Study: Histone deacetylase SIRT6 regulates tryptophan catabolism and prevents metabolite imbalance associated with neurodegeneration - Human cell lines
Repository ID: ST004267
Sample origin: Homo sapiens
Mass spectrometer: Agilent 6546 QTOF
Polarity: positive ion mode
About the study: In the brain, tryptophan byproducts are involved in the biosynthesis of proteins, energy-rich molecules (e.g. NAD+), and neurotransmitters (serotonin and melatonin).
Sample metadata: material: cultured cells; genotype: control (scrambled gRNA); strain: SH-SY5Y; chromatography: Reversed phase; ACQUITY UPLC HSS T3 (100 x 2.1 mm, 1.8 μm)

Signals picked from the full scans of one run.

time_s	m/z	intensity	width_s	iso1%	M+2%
70	263.243	1.0e5	5	17	-
70	85.088	1.6e4	11	-	-
70	58.065	1.5e4	14	-	-
70	178.120	1.4e4	8	-	-
70	102.617	1.4e4	10	-	-
71	102.115	1.1e5	9	-	-
71	93.602	5.8e4	9	-	-
71	245.233	4.5e4	8	-	-
71	145.049	4.2e4	14	10	-
71	149.988	4.0e4	6	14	-
71	377.676	3.3e4	5	-	-
71	194.762	2.5e4	6	31	-
71	140.951	2.4e4	8	-	-
71	216.226	2.3e4	15	-	-
71	85.028	2.2e4	13	-	-
71	306.137	2.1e4	6	-	-
71	145.607	2.0e4	10	-	-
71	176.091	2.0e4	8	-	-
71	154.612	1.6e4	11	-	-
71	168.444	1.5e4	6	-	-
71	152.477	1.4e4	8	-	-
71	86.594	1.4e4	10	-	-
71	123.120	1.3e4	8	-	-
71	685.280	1.3e4	5	-	-
72	112.112	8.1e4	14	9	-
72	291.639	7.2e4	13	30	-
72	109.597	2.6e4	11	-	-
72	458.703	2.5e4	6	50	-
73	141.006	5.1e4	9	-	-
73	180.989	4.4e4	8	-	-
73	97.968	3.8e4	8	-	-
73	143.003	2.8e4	9	-	-
73	355.974	2.7e4	8	30	-
73	335.461	2.4e4	11	39	-
73	140.961	1.9e4	6	-	-
73	181.988	1.6e4	8	-	-
75	296.964	5.3e4	8	28	24
75	186.981	4.5e4	9	-	-
75	190.979	4.3e4	8	-	-
75	149.952	4.1e4	8	-	-
75	271.916	4.0e4	8	-	-
75	139.963	3.3e4	8	-	-
75	146.497	2.7e4	8	-	-
75	83.036	2.7e4	9	-	-
75	309.221	2.7e4	16	-	-
75	151.949	2.3e4	8	-	-
75	354.129	2.3e4	8	44	-
75	192.976	2.1e4	9	-	-
75	98.034	1.8e4	9	-	-
75	153.948	1.5e4	8	-	-
75	113.963	1.5e4	6	-	-
75	194.975	1.4e4	9	-	-
75	126.983	1.3e4	8	-	-
75	93.503	1.3e4	8	-	-
75	111.986	1.3e4	8	-	-
76	82.537	9.6e4	10	-	-
76	169.046	6.6e4	8	-	-
76	62.023	6.1e4	9	-	-
76	67.021	5.2e4	9	-	-
76	115.123	3.8e4	8	-	-
76	69.983	3.6e4	9	-	-
76	320.217	2.6e4	9	-	-
76	82.519	2.5e4	8	-	-
76	170.041	2.5e4	8	-	-
76	95.545	1.9e4	8	-	-
76	83.536	1.9e4	8	-	-
76	244.946	1.8e4	8	-	-
76	132.998	1.7e4	8	-	-
76	91.014	1.7e4	6	-	-
76	263.933	1.6e4	6	-	-
76	254.986	1.5e4	8	-	-
76	102.535	1.5e4	8	-	-
76	170.047	1.5e4	6	-	-
76	54.519	1.4e4	8	-	-
77	156.014	1.1e5	9	18	16
77	103.123	8.6e4	8	-	-
77	83.517	8.1e4	9	-	-
77	110.509	8.0e4	9	-	-
77	138.511	6.8e4	9	-	-
77	133.059	6.4e4	5	-	-
77	131.022	5.8e4	9	-	-
77	89.107	5.7e4	9	-	-
77	51.985	5.4e4	9	-	-
77	129.979	5.4e4	9	-	-
77	132.077	4.8e4	9	-	-
77	399.144	4.7e4	5	-	-
77	50.988	4.7e4	9	-	-
77	200.076	4.6e4	6	-	-
77	298.096	4.3e4	5	-	-
77	171.005	4.3e4	9	-	-
77	82.014	4.3e4	8	-	-
77	61.509	4.3e4	9	-	-
77	263.146	3.6e4	18	-	-
77	70.979	3.5e4	9	-	-
77	143.997	3.0e4	8	-	-
77	114.987	3.0e4	8	-	-
77	97.484	3.0e4	8	-	-
77	93.011	2.8e4	8	-	-
77	118.498	2.6e4	8	-	-
77	325.627	2.4e4	9	45	-
77	90.526	2.1e4	9	-	-
77	63.003	2.0e4	8	-	-
77	78.994	1.9e4	8	-	-
77	281.978	1.9e4	6	47	-
77	79.991	1.9e4	9	-	-
77	68.016	1.6e4	8	-	-
77	130.134	1.6e4	8	-	-
77	185.023	1.6e4	8	-	-
77	132.021	1.5e4	6	-	-
77	76.555	1.5e4	6	-	-
77	171.043	1.5e4	8	-	-
77	116.524	1.5e4	8	-	-
77	200.973	1.4e4	6	-	-
77	62.524	1.3e4	8	-	-
77	340.968	1.3e4	9	-	-
77	139.509	1.2e4	6	-	-
78	198.940	8.5e4	8	16	-
78	182.962	6.6e4	8	-	-
78	280.992	6.4e4	8	-	-
78	353.946	6.2e4	8	32	34
78	337.969	6.0e4	8	-	-
78	309.974	5.4e4	8	-	-
78	131.521	5.2e4	8	-	-
78	241.999	5.0e4	8	-	-
78	268.947	4.7e4	8	-	-
78	423.954	4.5e4	8	-	-
78	338.969	3.2e4	8	29	-
78	96.011	3.2e4	9	-	-
78	339.967	3.0e4	8	-	-
78	382.928	3.0e4	8	-	-
78	425.952	2.9e4	8	-	-
78	312.920	2.8e4	8	-	-
78	424.955	2.7e4	8	-	-
78	192.061	2.7e4	9	-	-
78	311.972	2.6e4	8	-	-
78	310.975	2.4e4	8	-	-
78	398.905	2.3e4	8	-	-
78	234.181	2.2e4	14	-	-
78	269.948	2.2e4	8	-	-
78	270.945	2.2e4	8	-	-
78	214.917	2.1e4	8	-	-
78	118.996	1.9e4	6	-	-
78	383.929	1.9e4	8	-	-
78	369.922	1.8e4	8	-	-
78	243.997	1.7e4	6	-	-
78	384.926	1.7e4	8	-	-
78	139.011	1.6e4	6	-	-
78	426.900	1.5e4	8	-	-
78	111.508	1.3e4	6	-	-
78	281.480	1.3e4	6	-	-
78	288.967	1.3e4	5	-	-
80	51.057	9.6e4	5	-	-
80	130.086	7.2e4	5	-	-
80	133.097	6.8e4	5	-	-
80	215.087	4.5e4	5	-	-
80	309.165	3.0e4	5	-	-
80	400.903	1.5e4	6	-	-
81	152.947	1.1e5	5	-	-
81	220.934	1.0e5	4	-	-
81	140.068	8.9e4	6	-	-
81	386.924	8.7e4	5	-	-
81	288.921	8.3e4	5	-	-
81	266.927	6.4e4	4	-	-
81	193.973	6.1e4	4	-	-
81	65.012	4.4e4	6	-	-
81	136.969	3.9e4	4	-	-
81	160.181	3.3e4	16	-	-
81	252.947	2.6e4	5	-	-
81	364.930	1.7e4	4	-	-
81	82.027	1.5e4	5	-	-
81	65.025	1.3e4	5	-	-
82	169.094	1.0e5	8	-	-
82	566.887	9.6e4	6	-	-
82	634.875	8.5e4	6	-	-
82	702.862	7.6e4	6	16	-
82	132.003	7.5e4	8	-	-
82	600.282	6.0e4	8	26	-
82	748.855	5.9e4	4	-	-
82	770.849	5.3e4	6	18	-
82	816.842	4.6e4	4	-	-
82	178.058	4.4e4	8	-	-
82	838.836	4.4e4	5	-	-
82	884.829	3.6e4	4	-	-
82	790.846	3.1e4	5	26	-
82	279.229	3.0e4	6	-	-
82	952.817	2.9e4	4	-	-
82	906.824	2.6e4	5	-	-
82	477.908	2.5e4	4	-	-
82	858.833	2.4e4	5	-	-
82	545.895	2.2e4	4	-	-
82	307.260	2.1e4	6	-	-
82	926.819	1.9e4	5	-	-
82	722.857	1.8e4	5	-	-
82	682.865	1.8e4	4	-	-
82	395.038	1.7e4	6	-	-
82	614.878	1.6e4	4	-	-
82	546.892	1.6e4	4	-	-
82	463.025	1.6e4	5	-	-
82	154.084	1.5e4	6	-	-
82	295.942	1.4e4	6	-	-
82	654.870	1.3e4	5	-	-
84	742.019	9.5e4	5	-	-
84	406.948	9.1e4	5	-	-
84	696.015	9.0e4	5	-	-
84	474.935	8.1e4	5	-	-
84	564.904	7.3e4	5	-	-
84	632.890	5.7e4	5	-	-
84	106.950	4.9e4	8	-	-
84	168.147	4.4e4	6	-	-
84	685.898	2.2e4	5	-	-
84	730.846	2.1e4	5	-	-
84	708.864	1.9e4	5	-	-
84	582.272	1.8e4	8	-	-
84	218.186	1.4e4	15	-	-
85	300.895	1.1e5	5	-	-
85	899.977	1.0e5	5	-	-
85	967.964	8.2e4	5	-	-
85	436.869	7.3e4	5	-	-
85	504.856	5.7e4	5	-	-
85	572.844	5.0e4	5	-	-
85	197.100	4.5e4	8	-	-
85	414.876	1.4e4	8	-	-
86	242.925	9.8e4	6	-	-
86	200.040	5.0e4	8	-	-
86	259.064	4.9e4	6	-	-
86	327.051	4.5e4	6	-	-
86	124.037	3.4e4	8	-	-
86	174.938	3.1e4	6	-	-
86	310.912	2.9e4	6	-	-
86	378.899	2.8e4	6	-	-
86	219.082	2.7e4	6	-	-
86	164.930	2.6e4	5	-	-
86	446.886	1.8e4	5	-	-
86	142.947	1.8e4	4	-	-
86	143.031	1.7e4	8	-	-
86	268.027	1.6e4	6	-	-
87	184.073	4.4e4	5	-	-
87	145.037	2.2e4	6	-	-
87	113.021	1.4e4	8	-	-
89	264.013	5.3e4	5	-	-
89	324.807	4.7e4	4	-	-
89	322.811	3.7e4	4	-	-
89	382.766	3.7e4	4	-	-
89	440.724	2.8e4	4	-	-
89	442.722	2.3e4	4	-	-
89	380.769	2.2e4	4	-	-
89	326.805	2.2e4	4	-	-
89	384.763	2.1e4	4	-	-
89	498.683	1.7e4	4	-	-
89	510.708	1.4e4	6	-	-
95	215.223	5.3e4	4	-	-
95	203.223	4.4e4	6	-	-
95	129.138	1.8e4	5	-	-
96	206.893	7.7e4	14	-	-
96	208.890	5.0e4	13	-	-
96	264.852	3.8e4	4	-	-
96	266.849	3.7e4	4	-	-
96	324.807	3.4e4	6	-	-
96	216.922	3.3e4	4	-	-
96	322.810	2.7e4	6	-	-
96	382.766	2.7e4	6	-	-
96	245.233	2.7e4	5	-	-
96	440.724	2.5e4	5	-	-
96	384.763	1.9e4	5	-	-
96	326.804	1.8e4	4	-	-
96	380.769	1.6e4	5	-	-
97	399.144	3.5e4	6	-	-
97	436.687	1.8e4	10	-	-
97	364.915	1.6e4	11	-	-
97	424.871	1.5e4	10	-	-
97	266.011	1.5e4	11	-	-
99	191.040	1.0e5	15	-	-
99	430.696	9.7e4	10	-	-
99	432.693	9.6e4	11	-	-
99	122.071	9.0e4	8	-	-
99	383.115	8.6e4	6	15	-
99	261.011	7.6e4	8	-	-
99	490.651	6.6e4	10	-	-
99	488.654	6.0e4	10	-	-
99	434.690	5.4e4	11	-	-
99	782.441	5.0e4	10	-	-
99	320.966	5.0e4	8	-	-
99	548.609	4.7e4	9	-	-
99	606.568	4.6e4	10	-	-
99	378.925	4.6e4	8	26	32
99	164.029	4.4e4	11	-	-
99	780.444	4.4e4	10	-	-
99	492.648	4.3e4	10	-	-
99	376.731	4.1e4	11	-	-
99	248.998	4.1e4	13	-	-
99	784.438	4.0e4	10	-	-
99	494.841	4.0e4	8	-	-
99	142.047	4.0e4	15	-	-
99	608.565	3.8e4	10	-	-
99	448.667	3.6e4	10	-	-
99	264.013	3.6e4	14	-	-
99	446.669	3.4e4	10	-	-
99	390.708	3.3e4	10	-	-
99	798.414	3.1e4	10	-	-
99	306.957	2.9e4	11	-	-
99	796.417	2.7e4	11	-	-
99	260.814	2.6e4	13	-	-
99	800.412	2.5e4	9	-	-
99	486.657	2.4e4	10	-	-
99	664.526	2.4e4	9	-	-
99	666.524	2.3e4	9	-	-
99	263.008	2.3e4	8	-	-
99	496.839	2.3e4	8	34	-
99	778.447	2.3e4	11	-	-
99	786.435	2.2e4	10	-	-
99	670.714	2.2e4	6	-	-
99	504.628	2.1e4	9	-	-
99	610.562	2.1e4	9	-	-
99	329.923	2.1e4	8	-	-
99	622.542	2.0e4	10	-	-
99	564.583	2.0e4	9	-	-
99	221.988	1.9e4	9	-	-
99	308.954	1.8e4	13	-	-
99	624.539	1.8e4	10	-	-
99	144.047	1.7e4	6	-	-
99	562.587	1.7e4	9	-	-
99	205.068	1.6e4	13	-	-
99	668.521	1.6e4	8	-	-
99	107.967	1.6e4	8	-	-
99	285.995	1.6e4	14	-	-
99	566.580	1.6e4	8	-	-
99	958.313	1.6e4	8	-	-
99	668.717	1.5e4	6	-	-
99	366.913	1.5e4	11	-	-
99	552.800	1.5e4	6	-	-
99	956.316	1.5e4	10	-	-
99	722.486	1.5e4	8	-	-
99	279.946	1.4e4	8	-	-
99	612.755	1.4e4	6	-	-
99	610.759	1.4e4	6	-	-
99	250.995	1.4e4	13	-	-
99	802.409	1.4e4	9	-	-
99	846.586	1.4e4	5	-	-
99	444.672	1.4e4	10	-	-
99	389.879	1.4e4	9	-	-
99	844.589	1.4e4	5	-	-
99	554.797	1.3e4	5	-	-
99	724.482	1.3e4	8	-	-
99	794.420	1.3e4	11	-	-
99	134.019	1.3e4	11	-	-
99	387.881	1.3e4	9	-	-
100	372.737	1.1e5	11	-	-
100	316.776	9.8e4	11	-	-
100	154.058	9.2e4	8	-	-
100	374.734	9.0e4	11	-	-
100	136.048	9.0e4	6	-	-
100	318.969	7.4e4	8	-	-
100	370.740	5.9e4	10	-	-
100	428.699	4.9e4	10	-	-
100	376.928	4.9e4	8	-	-
100	270.797	3.9e4	10	-	-
100	249.155	3.8e4	5	-	-
100	388.711	3.8e4	10	-	-
100	249.982	3.5e4	10	-	-
100	550.606	3.5e4	10	-	-
100	271.964	3.5e4	10	-	-
100	160.034	3.4e4	8	-	-
100	318.773	3.3e4	11	-	-
100	546.613	3.3e4	10	-	-
100	115.036	3.0e4	8	-	-
100	604.571	2.9e4	10	-	-
100	274.791	2.9e4	10	-	-
100	227.223	2.8e4	6	-	-
100	332.749	2.5e4	10	-	-
100	145.047	2.5e4	9	-	-
100	106.086	2.4e4	5	-	-
100	492.845	2.3e4	8	-	-
100	112.895	2.3e4	14	-	-
100	275.951	2.0e4	8	-	-
100	253.969	2.0e4	8	-	-
100	315.142	2.0e4	6	-	-
100	214.006	1.9e4	8	-	-
100	450.664	1.9e4	11	-	-
100	386.714	1.9e4	10	-	-
100	508.622	1.8e4	9	-	-
100	494.645	1.7e4	10	-	-
100	122.027	1.6e4	8	-	-
100	170.032	1.6e4	8	-	-
100	277.948	1.4e4	8	-	-
100	662.529	1.3e4	8	-	-
100	544.616	1.3e4	8	-	-
100	331.920	1.3e4	9	-	-
101	312.782	9.6e4	11	-	-
101	200.859	7.4e4	11	-	-
101	272.794	5.6e4	10	-	-
101	199.032	5.5e4	5	-	-
101	212.043	5.0e4	8	-	-
101	142.900	4.5e4	11	-	-
101	214.836	4.1e4	11	-	-
101	330.752	4.1e4	10	-	-
101	257.233	4.1e4	8	-	-
101	635.140	3.8e4	6	-	-
101	212.839	3.8e4	11	-	-
101	613.157	3.8e4	6	-	-
101	679.104	3.4e4	6	-	-
